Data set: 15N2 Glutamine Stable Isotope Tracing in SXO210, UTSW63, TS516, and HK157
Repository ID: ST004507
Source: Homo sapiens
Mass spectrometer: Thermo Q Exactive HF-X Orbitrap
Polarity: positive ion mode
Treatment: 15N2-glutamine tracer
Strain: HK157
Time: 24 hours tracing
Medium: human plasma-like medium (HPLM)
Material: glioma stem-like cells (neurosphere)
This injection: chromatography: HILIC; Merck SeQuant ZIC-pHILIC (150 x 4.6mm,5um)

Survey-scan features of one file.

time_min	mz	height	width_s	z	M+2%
14.00	290.268	3.7e4	37	-	-
14.00	169.133	3.2e4	55	-	-
14.00	260.906	3.1e4	23	-	-
14.00	438.883	3.0e4	13	-	-
14.00	536.817	2.2e4	18	-	-
14.02	227.060	1.5e5	106	-	-
14.02	205.047	1.3e5	54	-	-
14.02	257.037	1.1e5	72	-	-
14.02	120.011	3.5e4	21	-	-
14.02	204.098	2.5e4	22	-	-
14.02	466.138	2.1e4	14	-	-
14.04	149.023	3.3e5	101	-	-
14.04	198.000	2.7e5	110	-	-
14.04	187.037	1.6e5	72	-	-
14.04	369.120	1.1e5	57	-	-
14.04	216.011	7.7e4	54	-	-
14.04	125.107	4.5e4	28	-	-
14.04	190.071	3.4e4	46	-	-
14.04	449.113	3.0e4	13	-	-
14.04	134.081	2.3e4	12	-	-
14.06	96.044	6.4e4	64	-	-
14.06	72.044	3.9e4	50	-	-
14.06	121.101	2.9e4	22	-	-
14.06	313.113	2.2e4	21	-	-
14.06	122.090	2.1e4	15	-	-
14.06	197.053	2.1e4	27	-	-
14.08	275.977	2.1e5	105	-	-
14.08	101.071	8.2e4	14	-	-
14.08	145.007	4.7e4	12	-	-
14.08	194.997	3.5e4	54	-	-
14.08	373.954	3.0e4	43	-	-
14.08	144.982	3.0e4	35	-	-
14.08	143.106	2.2e4	6	-	-
14.08	386.152	2.2e4	30	-	-
14.10	293.933	6.9e4	78	-	-
14.10	376.899	5.5e4	60	-	-
14.10	83.061	4.6e4	7	-	-
14.10	142.948	4.0e4	43	-	-
14.10	802.755	3.8e4	41	-	-
14.10	240.094	3.8e4	44	-	-
14.10	186.029	3.6e4	8	-	-
14.10	432.084	3.5e4	62	-	-
14.10	336.943	3.4e4	20	-	-
14.10	120.065	3.3e4	39	-	-
14.10	208.934	2.9e4	28	-	-
14.10	195.087	2.9e4	8	-	-
14.10	476.795	2.5e4	32	-	-
14.10	402.874	2.3e4	12	-	-
14.11	371.100	2.1e5	229	-	-
14.11	317.933	1.6e5	92	-	-
14.11	221.016	1.2e5	105	-	-
14.11	299.977	1.1e5	85	-	-
14.11	359.027	7.6e4	41	-	-
14.11	554.814	6.6e4	66	-	-
14.11	376.837	4.9e4	103	-	-
14.11	75.056	3.2e4	5	-	-
14.11	497.866	2.9e4	11	-	-
14.11	319.930	2.8e4	18	-	-
14.11	658.786	2.3e4	23	-	-
14.11	390.981	2.1e4	18	-	-
14.11	297.099	2.1e4	20	-	-
14.13	258.021	1.1e5	84	-	-
14.13	438.839	9.6e4	93	1	-
14.13	208.169	7.1e4	30	-	-
14.13	558.787	3.7e4	71	-	-
14.13	239.138	3.2e4	8	-	-
14.13	438.882	3.1e4	22	-	-
14.13	676.798	2.8e4	22	-	-
14.13	82.945	2.4e4	13	-	-
14.15	406.849	7.7e4	100	-	-
14.15	556.852	6.1e4	43	-	-
14.15	461.899	5.3e4	62	-	-
14.15	512.841	5.1e4	18	-	-
14.15	224.062	3.2e4	28	-	-
14.15	545.997	2.8e4	32	-	-
14.15	178.035	2.4e4	28	-	-
14.15	225.060	2.2e4	11	-	-
14.17	299.942	4.3e4	33	-	-
14.17	434.866	3.9e4	55	-	-
14.17	228.231	3.2e4	6	-	-
14.17	223.000	2.3e4	12	-	-
14.17	241.091	2.1e4	28	-	-
14.19	452.879	3.0e5	167	-	-
14.19	74.060	1.0e5	47	-	-
14.19	385.152	9.4e4	159	-	-
14.19	124.039	5.6e4	61	-	-
14.19	164.091	3.8e4	26	-	-
14.19	202.068	3.7e4	22	-	-
14.19	281.050	3.0e4	39	-	-
14.19	164.929	2.2e4	14	-	-
14.19	273.959	2.1e4	19	-	-
14.21	257.967	1.4e5	98	-	-
14.21	346.981	7.0e4	55	-	-
14.21	126.055	5.5e4	22	-	-
14.21	159.076	4.9e4	11	-	-
14.21	219.026	4.3e4	35	-	-
14.21	98.060	4.3e4	7	-	-
14.21	328.160	4.0e4	15	-	-
14.21	331.943	3.8e4	47	-	-
14.21	473.899	3.7e4	21	-	-
14.21	404.175	3.3e4	79	-	-
14.21	207.158	3.2e4	22	-	-
14.21	352.936	3.0e4	29	-	-
14.21	185.987	3.0e4	58	-	-
14.21	163.037	2.8e4	20	-	-
14.21	280.003	2.6e4	13	-	-
14.21	672.407	2.2e4	9	-	-
14.21	108.044	2.2e4	7	-	-
14.23	448.115	6.2e4	72	-	-
14.23	129.065	4.0e4	51	-	-
14.23	318.933	3.6e4	26	-	-
14.23	252.048	2.9e4	32	-	-
14.23	112.112	2.8e4	23	-	-
14.25	186.081	2.9e4	25	-	-
14.25	517.864	2.7e4	20	-	-
14.25	149.059	2.7e4	11	-	-
14.25	276.907	2.6e4	14	-	-
14.25	462.161	2.2e4	11	-	-
14.25	443.888	2.1e4	11	-	-
14.27	464.141	2.0e5	226	-	-
14.27	351.936	1.9e5	102	-	-
14.27	203.060	1.1e5	99	-	-
14.27	341.017	4.6e4	8	-	-
14.27	311.133	4.1e4	95	-	-
14.27	365.206	3.1e4	35	-	-
14.27	250.037	2.9e4	7	-	-
14.27	142.086	2.3e4	14	-	-
14.29	239.094	2.3e5	226	-	-
14.29	120.023	4.5e4	20	-	-
14.29	157.097	2.7e4	32	-	-
14.29	167.106	2.3e4	15	-	-
14.31	122.057	4.6e4	11	-	-
14.31	480.850	2.9e4	8	-	-
14.31	510.822	2.8e4	14	-	-
14.31	395.944	2.4e4	13	-	-
14.33	74.097	6.7e4	56	-	-
14.33	224.833	6.3e4	8	-	-
14.33	107.085	3.1e4	18	-	-
14.33	456.811	2.5e4	7	-	-
14.35	146.081	6.8e4	26	-	-
14.35	297.959	6.0e4	98	-	-
14.35	125.071	4.7e4	14	-	-
14.35	150.026	3.6e4	23	-	-
14.35	826.713	3.2e4	32	-	-
14.35	313.113	3.2e4	15	-	-
14.35	160.096	2.9e4	41	-	-
14.35	454.867	2.5e4	23	-	-
14.35	353.933	2.4e4	26	-	-
14.37	465.142	6.0e4	58	-	-
14.37	357.926	5.0e4	22	-	-
14.37	222.054	3.3e4	20	-	-
14.37	432.886	3.1e4	82	-	-
14.37	369.908	2.8e4	7	-	-
14.37	93.070	2.5e4	19	-	-
14.37	455.812	2.2e4	13	-	-
14.37	378.873	2.1e4	12	-	-
14.39	213.097	1.0e5	43	-	-
14.39	358.959	8.4e4	77	-	-
14.39	122.056	7.5e4	83	-	-
14.39	495.882	5.6e4	37	-	-
14.39	377.933	4.8e4	20	-	-
14.39	337.941	3.6e4	27	-	-
14.39	163.037	2.8e4	8	-	-
14.39	120.065	2.6e4	11	-	-
14.39	300.860	2.4e4	9	-	-
14.39	330.072	2.2e4	13	-	-
14.39	188.038	2.1e4	18	-	-
14.39	294.917	2.1e4	11	-	-
14.41	123.055	3.0e5	387	-	-
14.41	179.060	1.6e5	81	-	-
14.41	158.012	4.4e4	12	-	-
14.41	77.071	4.1e4	13	-	-
14.41	332.047	4.0e4	9	-	-
14.41	370.121	3.0e4	32	-	-
14.41	185.987	2.6e4	21	-	-
14.41	118.062	2.5e4	283	-	-
14.41	274.943	2.2e4	8	-	-
14.41	650.392	2.2e4	6	-	-
14.41	206.048	2.1e4	8	-	-
14.43	161.050	1.4e5	96	-	-
14.43	353.954	1.0e5	99	-	-
14.43	111.055	9.2e4	91	-	-
14.43	453.879	5.9e4	36	-	-
14.43	274.993	5.7e4	16	-	-
14.43	265.007	5.6e4	27	-	-
14.43	200.058	4.6e4	25	-	-
14.43	83.061	4.2e4	7	-	-
14.43	245.070	4.1e4	19	-	-
14.43	454.876	3.7e4	18	-	-
14.43	105.042	3.6e4	8	-	-
14.43	221.070	3.6e4	39	-	-
14.43	588.798	3.5e4	26	-	-
14.43	273.959	3.4e4	7	-	-
14.43	354.909	2.7e4	20	-	-
14.43	476.794	2.6e4	7	-	-
14.45	74.060	3.2e5	140	-	-
14.45	393.946	2.4e5	125	-	-
14.45	210.079	1.7e5	151	-	-
14.45	223.063	1.7e5	188	-	-
14.45	315.078	1.3e5	11	-	-
14.45	378.899	1.0e5	105	-	-
14.45	143.039	9.4e4	60	-	-
14.45	317.987	8.5e4	76	-	-
14.45	163.017	8.2e4	55	-	-
14.45	293.003	7.9e4	50	-	-
14.45	296.925	7.4e4	11	-	-
14.45	197.016	4.3e4	20	-	-
14.45	180.086	4.2e4	28	-	-
14.45	240.995	3.9e4	50	-	-
14.45	293.096	3.1e4	9	-	-
14.45	317.055	3.1e4	6	-	-
14.45	195.122	3.0e4	12	-	-
14.45	85.051	3.0e4	12	-	-
14.45	115.094	2.9e4	33	-	-
14.45	82.945	2.8e4	7	-	-
14.45	479.889	2.5e4	35	-	-
14.45	388.226	2.3e4	6	-	-
14.45	241.091	2.2e4	6	-	-
14.45	127.086	2.2e4	7	-	-
14.47	240.010	3.3e5	112	-	-
14.47	463.145	3.2e5	255	-	-
14.47	144.023	1.9e5	99	-	-
14.47	293.987	9.2e4	88	-	-
14.47	368.894	7.6e4	8	-	-
14.47	248.034	7.6e4	40	-	-
14.47	224.831	6.9e4	9	-	-
14.47	122.084	6.7e4	9	-	-
14.47	376.935	6.4e4	78	-	-
14.47	307.017	5.4e4	35	-	-
14.47	251.054	4.7e4	11	-	-
14.47	110.060	3.4e4	53	-	-
14.47	398.850	3.1e4	6	-	-
14.47	72.044	3.0e4	7	-	-
14.47	466.139	3.0e4	6	-	-
14.47	422.863	2.9e4	92	-	-
14.47	195.087	2.8e4	5	-	-
14.47	511.855	2.8e4	13	-	-
14.47	127.050	2.2e4	9	-	-
14.47	110.071	2.2e4	13	-	-
14.47	158.165	2.1e4	6	-	-
14.47	205.039	2.1e4	10	-	-
14.49	203.052	1.3e5	60	-	-
14.49	109.101	3.7e4	32	-	-
14.49	513.893	2.5e4	18	-	-
14.49	297.099	2.2e4	14	-	-
14.49	214.983	2.1e4	8	-	-
14.50	371.117	3.0e4	12	-	-
14.50	115.086	2.9e4	15	-	-
14.52	132.076	1.0e5	5	-	-
14.55	98.071	1.2e5	6	-	-
14.65	149.044	5.2e4	5	-	-
14.67	81.070	1.4e5	6	-	-
14.67	119.081	5.9e4	5	-	-
14.77	162.033	6.4e4	13	-	-
14.79	144.023	2.7e4	6	-	-
14.79	145.007	2.3e4	8	-	-
14.89	132.076	8.3e4	6	-	-
14.89	84.081	4.5e4	4	-	-
14.93	149.044	2.1e5	16	-	-
14.93	119.081	1.8e5	18	-	-
14.97	124.086	8.8e4	8	1	-
14.97	269.975	2.3e4	5	-	-
14.99	73.047	8.2e4	6	-	-
14.99	133.085	2.8e4	17	-	-
15.01	221.077	2.5e4	8	-	-
15.05	81.044	2.0e5	15	-	-
15.05	84.081	1.3e5	22	-	-
15.05	133.085	3.5e4	7	-	-
15.05	239.102	2.6e4	9	-	-
15.07	221.146	3.2e4	8	-	-
15.11	124.087	1.5e5	13	-	-
15.11	123.079	4.0e4	11	-	-
15.13	221.075	2.1e4	15	-	-
15.15	224.829	5.0e4	9	-	-
15.17	98.071	5.2e4	14	-	-
15.17	144.065	2.6e4	9	-	-
15.19	312.132	1.6e5	29	-	-
15.19	405.179	3.6e4	9	-	-
15.19	184.072	2.5e4	8	-	-
15.21	136.061	1.4e5	8	-	-
15.21	210.133	6.6e4	5	-	-
15.21	150.112	6.1e4	6	-	-
15.21	224.080	5.8e4	14	-	-
15.21	329.163	5.1e4	20	-	-
15.21	82.026	4.2e4	8	-	-
15.21	114.055	2.4e4	16	-	-
15.23	118.068	3.9e4	7	-	-
15.23	256.121	2.9e4	12	-	-
15.23	343.014	2.1e4	7	-	-
15.24	297.106	2.6e4	17	-	-
15.26	90.073	1.2e5	23	-	-
15.26	150.048	2.4e4	16	-	-
15.26	161.050	2.1e4	8	-	-
15.28	81.070	6.4e4	12	-	-
15.28	127.039	3.7e4	13	-	-
15.28	256.983	2.4e4	7	-	-
15.28	113.096	2.1e4	19	-	-
15.30	238.114	2.8e4	9	-	-
15.30	225.077	2.4e4	15	-	-
15.32	187.029	5.9e4	20	-	-
15.32	221.066	2.7e4	17	-	-
15.32	92.774	2.3e4	16	-	-
15.34	240.094	3.3e5	46	-	-
15.34	121.101	1.4e5	22	-	-
15.34	167.055	6.3e4	22	-	-
15.34	298.102	5.5e4	10	-	-
15.34	282.054	5.1e4	12	-	-
15.34	295.198	4.4e4	15	-	-
15.34	211.008	4.0e4	18	-	-
15.34	371.232	3.5e4	22	-	-
15.36	73.047	9.8e4	17	-	-
15.36	375.094	6.7e4	24	-	-
15.36	125.096	4.2e4	13	-	-
15.36	199.180	3.5e4	7	-	-
15.36	81.033	3.3e4	17	-	-
15.36	163.029	3.0e4	21	-	-
15.38	224.831	1.4e5	9	-	-
15.38	298.098	1.1e5	16	-	-
15.38	118.068	7.0e4	13	-	-
15.38	214.089	5.8e4	13	-	-
15.38	301.057	4.5e4	8	-	-
15.38	100.039	4.1e4	10	-	-
15.38	373.114	3.7e4	10	-	-
15.40	241.091	1.9e5	46	-	-
15.40	143.106	1.8e5	18	-	-
15.40	224.062	1.8e5	13	-	-
15.40	91.054	1.7e5	14	-	-
15.40	388.126	1.3e5	21	1	-
15.40	79.054	9.8e4	16	-	-
15.40	285.009	8.8e4	12	-	-
15.40	73.065	8.6e4	13	-	-
15.40	388.148	8.4e4	14	-	-
15.40	329.159	8.0e4	29	-	-
15.40	132.083	7.4e4	30	-	-
15.40	121.064	7.3e4	10	-	-
15.40	98.975	7.1e4	13	-	-
15.40	82.073	7.1e4	10	-	-
15.40	107.085	6.5e4	6	-	-
15.40	93.070	6.2e4	24	-	-
15.40	224.084	4.5e4	15	-	-
15.40	132.065	4.3e4	14	-	-
15.40	83.085	2.9e4	8	-	-
15.42	226.042	3.1e5	15	-	-
15.42	205.028	2.6e5	16	-	-
15.42	198.096	2.4e5	21	-	-
15.42	282.049	1.9e5	13	-	-
15.42	73.065	1.6e5	22	-	-
15.42	224.829	1.5e5	9	-	-
15.42	164.091	1.4e5	18	-	-
15.42	101.059	1.1e5	8	-	-
15.42	78.955	8.0e4	10	-	-
15.42	210.010	7.9e4	7	-	-
15.42	85.028	7.9e4	21	-	-
15.42	170.128	7.9e4	9	-	-
15.42	250.055	7.4e4	9	-	-
15.42	314.112	7.0e4	15	-	-
15.42	222.984	6.9e4	12	-	-
15.42	145.018	6.7e4	9	-	-
15.42	299.096	6.1e4	8	-	-
15.42	298.081	5.8e4	9	-	-
15.42	112.050	4.8e4	9	-	-
15.42	419.314	4.6e4	7	-	-
15.42	180.974	4.5e4	10	-	-
15.42	315.109	4.5e4	12	-	-
15.42	88.021	4.4e4	9	-	-
15.42	129.091	4.3e4	9	-	-
15.42	215.015	4.2e4	10	-	-
15.42	85.064	3.1e4	21	-	-
15.44	297.081	2.3e5	18	-	-
15.44	84.044	1.8e5	13	-	-
15.44	175.118	1.4e5	10	-	-
15.44	221.090	1.4e5	23	-	-
15.44	187.037	1.2e5	8	-	-
15.44	468.853	8.8e4	8	-	-
15.44	109.101	8.1e4	9	-	-
15.44	262.110	7.9e4	13	-	-
15.44	83.060	7.9e4	7	-	-
15.44	449.113	7.1e4	13	-	-
15.44	133.085	6.9e4	22	-	-
15.44	171.137	6.7e4	12	-	-
15.44	95.060	6.4e4	14	-	-
15.44	238.110	6.3e4	15	-	-
15.44	274.943	6.3e4	9	-	-
15.44	256.933	6.1e4	8	-	-
15.44	389.146	6.0e4	10	-	-
15.44	190.071	5.2e4	10	-	-
15.44	111.080	4.9e4	12	-	-
15.44	121.007	4.9e4	8	-	-
15.44	147.112	4.8e4	8	-	-
15.44	300.859	4.7e4	13	-	-
15.44	256.121	4.6e4	10	-	-
15.44	208.117	4.3e4	8	-	-
15.44	162.075	4.1e4	6	-	-
15.44	466.139	4.0e4	22	-	-
15.44	135.116	3.9e4	8	-	-
15.44	99.044	3.9e4	15	-	-
15.44	124.024	3.7e4	9	-	-
15.44	99.080	3.5e4	10	-	-
15.44	185.153	3.1e4	9	-	-
15.44	161.096	2.9e4	13	-	-
